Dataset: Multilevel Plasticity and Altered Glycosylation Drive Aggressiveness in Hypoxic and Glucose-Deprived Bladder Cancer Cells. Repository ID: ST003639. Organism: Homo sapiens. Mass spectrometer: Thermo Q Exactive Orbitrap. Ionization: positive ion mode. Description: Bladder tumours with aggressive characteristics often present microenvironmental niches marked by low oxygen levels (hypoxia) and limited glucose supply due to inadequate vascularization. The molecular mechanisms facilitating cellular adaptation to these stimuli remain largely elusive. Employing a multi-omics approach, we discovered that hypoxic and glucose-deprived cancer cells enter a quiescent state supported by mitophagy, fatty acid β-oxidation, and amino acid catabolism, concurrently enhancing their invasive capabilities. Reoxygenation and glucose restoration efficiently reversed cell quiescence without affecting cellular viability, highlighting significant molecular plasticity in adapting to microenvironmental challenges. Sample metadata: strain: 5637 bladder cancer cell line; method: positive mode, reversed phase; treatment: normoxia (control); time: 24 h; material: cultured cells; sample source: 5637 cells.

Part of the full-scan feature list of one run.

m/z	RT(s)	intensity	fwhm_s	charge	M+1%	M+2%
129.1104	691	4.7e4	12	-	-	-
505.4970	692	5.6e4	38	-	-	-
159.0652	692	5.5e4	68	-	-	-
908.2339	692	5.0e4	51	-	-	-
116.0708	692	4.8e4	8	-	-	-
136.9820	692	4.3e4	11	-	-	-
621.5044	694	1.1e5	296	-	-	-
447.3469	694	9.6e4	23	-	-	-
148.0249	694	5.0e4	25	-	-	-
249.1848	695	1.4e5	5	-	-	-
356.2791	695	1.1e5	5	-	-	-
174.0665	695	4.8e4	24	-	-	-
161.0961	697	6.8e4	86	-	-	-
517.4425	697	5.0e4	26	-	-	-
444.4044	698	2.2e5	12	1	27	-
190.1261	698	1.6e5	348	-	-	-
568.4807	698	1.0e5	8	-	-	-
139.0611	698	5.6e4	27	-	-	-
353.2870	698	4.7e4	19	-	-	-
128.0818	698	4.0e4	12	-	-	-
570.4779	699	2.7e5	312	-	-	-
806.5667	699	2.7e5	117	-	-	-
577.4983	699	9.2e4	132	-	-	-
608.4928	699	8.8e4	311	-	-	-
834.5949	699	8.0e4	156	-	-	-
580.4624	699	6.4e4	40	-	-	-
773.5860	699	5.9e4	66	-	-	-
477.4286	699	4.4e4	12	-	-	-
757.5545	701	7.8e4	135	-	-	-
463.4131	701	4.7e4	19	-	-	-
336.3257	702	2.8e5	7	-	-	-
175.0155	702	1.1e5	7	-	-	-
553.4432	702	5.8e4	11	-	-	-
720.5519	702	5.3e4	17	-	-	-
256.2633	702	4.9e4	7	-	-	-
130.1643	702	4.7e4	52	-	-	-
479.4443	703	5.2e4	9	-	-	-
377.2684	705	5.7e4	9	-	-	-
134.0636	706	3.0e5	352	-	-	-
520.4625	706	7.1e4	82	-	-	-
